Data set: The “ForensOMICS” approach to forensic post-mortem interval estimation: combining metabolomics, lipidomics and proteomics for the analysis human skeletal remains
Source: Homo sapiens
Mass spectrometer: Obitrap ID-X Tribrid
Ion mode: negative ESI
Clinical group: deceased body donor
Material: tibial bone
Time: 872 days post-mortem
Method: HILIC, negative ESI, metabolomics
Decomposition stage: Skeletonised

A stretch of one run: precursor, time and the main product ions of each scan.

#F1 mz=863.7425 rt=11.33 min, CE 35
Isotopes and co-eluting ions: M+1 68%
244.1235 86 / 211.9071 92 / 179.8100 95 / 171.8400 94 / 143.9062 100 / 130.8469 78 / 126.9365 71 / 104.9260 65 / 102.9560 76

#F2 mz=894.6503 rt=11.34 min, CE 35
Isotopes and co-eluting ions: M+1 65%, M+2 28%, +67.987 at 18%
849.5729 100 / 720.3931 30 / 649.9413 27 / 541.9955 26 / 535.0284 27 / 530.2607 23 / 473.0319 26 / 391.8004 25 / 370.4071 24 / 244.1618 25 / 188.1812 22 / 172.0892 19 / 112.9573 16 / 110.9455 16 / 104.0088 14 / 93.9531 14 / 92.9167 13

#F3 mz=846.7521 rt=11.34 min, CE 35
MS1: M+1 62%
663.7808 6 / 429.3386 5 / 389.9835 5 / 300.9474 4 / 281.2470 100 / 275.1904 5 / 255.2328 7 / 208.1319 4 / 205.0764 4 / 168.1277 4 / 156.1574 4 / 156.1431 4 / 121.1379 3 / 117.9792 3 / 117.0995 3 / 104.8872 3 / 93.9419 2

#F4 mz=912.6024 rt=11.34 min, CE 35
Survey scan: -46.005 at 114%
866.5977 100 / 776.5452 22 / 607.8062 7 / 419.2222 6 / 384.0597 5 / 354.0892 5 / 176.8673 5 / 99.9612 3

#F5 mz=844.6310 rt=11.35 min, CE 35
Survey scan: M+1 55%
627.5142 100 / 569.3724 56 / 334.9468 57 / 275.2604 60 / 254.2592 57 / 168.0586 49 / 160.0604 42 / 143.8508 42 / 141.0734 49 / 137.0627 43 / 114.0327 34 / 112.9840 39 / 104.9030 32 / 92.9550 30

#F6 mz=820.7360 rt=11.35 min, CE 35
642.5325 74 / 477.6943 68 / 366.1623 50 / 297.0219 49 / 296.9722 52 / 281.9315 48 / 255.7485 55 / 255.2315 100 / 214.9419 48 / 137.9841 36 / 108.1345 37 / 105.0752 32 / 104.8828 43 / 90.1080 24

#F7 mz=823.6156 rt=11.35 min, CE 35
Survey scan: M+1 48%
777.5346 100 / 687.4828 16 / 534.0327 18 / 247.9993 16 / 198.7941 14 / 124.1139 11 / 111.9582 10 / 109.9814 11

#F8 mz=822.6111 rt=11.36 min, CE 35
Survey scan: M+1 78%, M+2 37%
506.5971 83 / 473.3252 84 / 401.2890 75 / 336.6696 100 / 257.1659 82 / 176.8084 67 / 153.8978 69 / 137.1348 59 / 100.9444 53

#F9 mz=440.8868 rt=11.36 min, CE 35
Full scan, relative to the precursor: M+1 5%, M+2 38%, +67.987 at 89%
429.9365 5 / 414.4887 5 / 304.9126 85 / 279.0220 5 / 231.0414 4 / 174.9552 100 / 149.9908 4 / 146.9604 22

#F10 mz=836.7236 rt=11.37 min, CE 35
790.6102 60 / 774.5781 6 / 718.5685 2 / 700.6312 3 / 700.5602 100 / 700.4880 4 / 699.5576 16 / 628.5216 3 / 610.5059 2 / 470.5113 2 / 412.2349 2

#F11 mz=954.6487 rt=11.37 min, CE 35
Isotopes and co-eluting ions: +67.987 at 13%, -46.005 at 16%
909.6468 100 / 891.6270 5 / 853.7603 5 / 850.2943 6 / 824.0076 5 / 819.5817 14 / 777.5436 42 / 759.5189 6 / 556.4302 5 / 418.5136 5 / 412.8331 5 / 331.0815 5 / 181.1641 4 / 160.8240 4 / 118.8663 3 / 115.0697 3 / 110.1256 2 / 99.9921 2

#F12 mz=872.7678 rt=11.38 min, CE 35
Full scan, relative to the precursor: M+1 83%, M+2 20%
452.2353 19 / 449.6688 23 / 281.2469 100 / 261.2231 18 / 204.7691 16 / 192.7815 16 / 186.7820 19 / 152.8082 16 / 110.9748 12 / 108.0338 10

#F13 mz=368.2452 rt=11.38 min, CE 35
358.7654 26 / 326.2639 27 / 324.0915 100 / 273.8642 26 / 224.0762 28 / 131.9252 25 / 104.9589 34 / 69.9970 22

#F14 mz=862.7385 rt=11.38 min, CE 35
761.0340 100 / 548.3396 89 / 453.4188 91 / 148.0661 70 / 121.8463 53 / 104.9689 49 / 103.1360 46 / 92.9181 43

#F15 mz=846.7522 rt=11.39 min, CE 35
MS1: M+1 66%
445.4027 16 / 427.2177 13 / 314.0311 12 / 296.9504 12 / 289.7271 14 / 281.2470 100 / 237.1342 12 / 217.8050 11 / 206.1239 10 / 206.0717 11 / 143.8304 10 / 117.9990 9 / 114.9171 7 / 109.0764 9 / 95.8821 6 / 95.0203 6 / 92.0329 6

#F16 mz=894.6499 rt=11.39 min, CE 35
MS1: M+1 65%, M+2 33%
867.5709 100 / 748.5636 83 / 600.6058 80 / 560.8066 91 / 420.3965 84 / 403.9146 94 / 251.7958 71 / 219.0788 86 / 185.8388 67

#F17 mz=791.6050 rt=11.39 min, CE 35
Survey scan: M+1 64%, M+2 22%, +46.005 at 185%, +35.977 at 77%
745.5997 68 / 745.3956 11 / 699.5557 11 / 655.5492 100 / 627.5181 31 / 601.1040 9 / 355.2833 8 / 265.8110 8 / 192.1603 8 / 102.1362 4 / 100.9687 4 / 96.0669 4 / 91.8634 4

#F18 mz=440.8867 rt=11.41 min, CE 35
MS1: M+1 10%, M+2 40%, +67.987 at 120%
418.0789 5 / 351.2092 6 / 304.9124 87 / 258.2030 5 / 174.9551 100 / 160.9833 5 / 146.9604 39 / 104.9059 5 / 76.9991 5 / 68.9865 5

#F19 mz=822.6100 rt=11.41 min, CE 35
684.1214 100 / 488.3073 84 / 458.3734 98 / 375.3925 79 / 362.2766 93 / 340.0605 82 / 310.0834 83 / 296.3120 92 / 255.2631 76 / 199.0975 85 / 185.9366 72 / 168.8291 70

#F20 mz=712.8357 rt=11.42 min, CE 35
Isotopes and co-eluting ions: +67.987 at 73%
579.8234 20 / 440.8888 32 / 372.9019 38 / 304.9144 100 / 304.8959 19 / 287.7206 21 / 284.2405 20 / 260.0656 18 / 174.9563 92 / 148.1365 25 / 128.8733 20 / 113.8811 18 / 104.9420 22 / 90.0796 20

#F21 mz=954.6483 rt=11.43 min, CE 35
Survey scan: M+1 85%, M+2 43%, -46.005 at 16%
914.3059 5 / 909.6456 100 / 819.5782 16 / 777.5435 40 / 676.6694 5 / 646.6382 5 / 495.6657 5 / 456.3042 5 / 237.2701 4 / 218.0602 4 / 171.9939 4 / 135.8414 4 / 126.8848 3 / 117.9110 3 / 113.9351 3 / 104.9224 3 / 104.9181 5 / 96.8755 3

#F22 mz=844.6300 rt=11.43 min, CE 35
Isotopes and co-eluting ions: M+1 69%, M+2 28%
782.0440 90 / 727.2389 84 / 711.0543 83 / 627.5214 100 / 462.4366 80 / 421.1379 92 / 370.4276 81 / 333.2887 94 / 148.1187 70 / 104.8883 50 / 103.0372 42 / 100.9329 70 / 89.9571 38

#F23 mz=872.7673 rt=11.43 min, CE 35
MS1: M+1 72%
590.2471 49 / 489.4528 51 / 454.5477 43 / 374.1090 57 / 317.2336 42 / 309.9285 39 / 300.9346 46 / 281.2470 100 / 255.7370 38 / 207.0157 43 / 156.8946 35 / 143.8535 33 / 113.9142 29 / 110.9750 32 / 99.8718 19 / 91.0207 23

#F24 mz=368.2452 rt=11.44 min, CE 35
352.0834 59 / 324.0923 100 / 296.0965 64 / 259.8733 58 / 224.0765 95 / 193.0514 59 / 170.8995 57

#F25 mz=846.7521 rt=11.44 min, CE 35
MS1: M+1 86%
752.4438 100 / 745.2603 95 / 360.2390 74 / 351.2201 82 / 293.0598 83 / 281.2470 83 / 245.9604 84 / 170.9402 64 / 161.1597 69

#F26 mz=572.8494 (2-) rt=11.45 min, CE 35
996.0527 9 / 593.4874 9 / 526.3361 10 / 368.8875 35 / 358.0976 9 / 300.9004 27 / 242.9418 20 / 232.9134 32 / 213.6973 7 / 205.9891 6 / 189.2513 8 / 184.8592 7 / 174.9550 35 / 173.4059 100 / 164.9263 34 / 130.1311 6 / 127.3391 7 / 122.2815 6

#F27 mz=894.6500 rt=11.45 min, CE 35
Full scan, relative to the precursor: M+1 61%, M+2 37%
564.2272 100 / 456.7563 91 / 378.8914 93 / 335.7849 87 / 301.9131 85 / 298.7547 85 / 286.8212 73 / 170.9740 83 / 163.9965 70 / 163.2145 66 / 129.8408 59 / 107.1274 51 / 99.8825 45 / 93.9640 42

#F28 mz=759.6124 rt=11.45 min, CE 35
759.6188 33 / 627.5188 100 / 337.6653 28 / 335.7254 24 / 268.2340 24 / 266.9394 22 / 243.1478 22 / 224.1729 23 / 194.1964 21 / 165.9190 24 / 152.8588 20 / 131.1226 19 / 112.9850 53 / 93.0443 13

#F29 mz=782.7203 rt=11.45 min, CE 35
736.7164 100 / 488.0823 53 / 478.8311 48 / 478.5570 49 / 476.0854 44 / 284.3235 43 / 281.8339 49 / 206.1371 45 / 186.9097 46 / 182.0047 36 / 174.0613 35 / 106.8493 28 / 99.0200 29

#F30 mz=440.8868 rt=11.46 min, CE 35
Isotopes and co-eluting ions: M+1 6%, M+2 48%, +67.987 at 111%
415.0805 4 / 414.7613 4 / 304.9125 76 / 174.9551 100 / 155.0150 4 / 146.9604 24
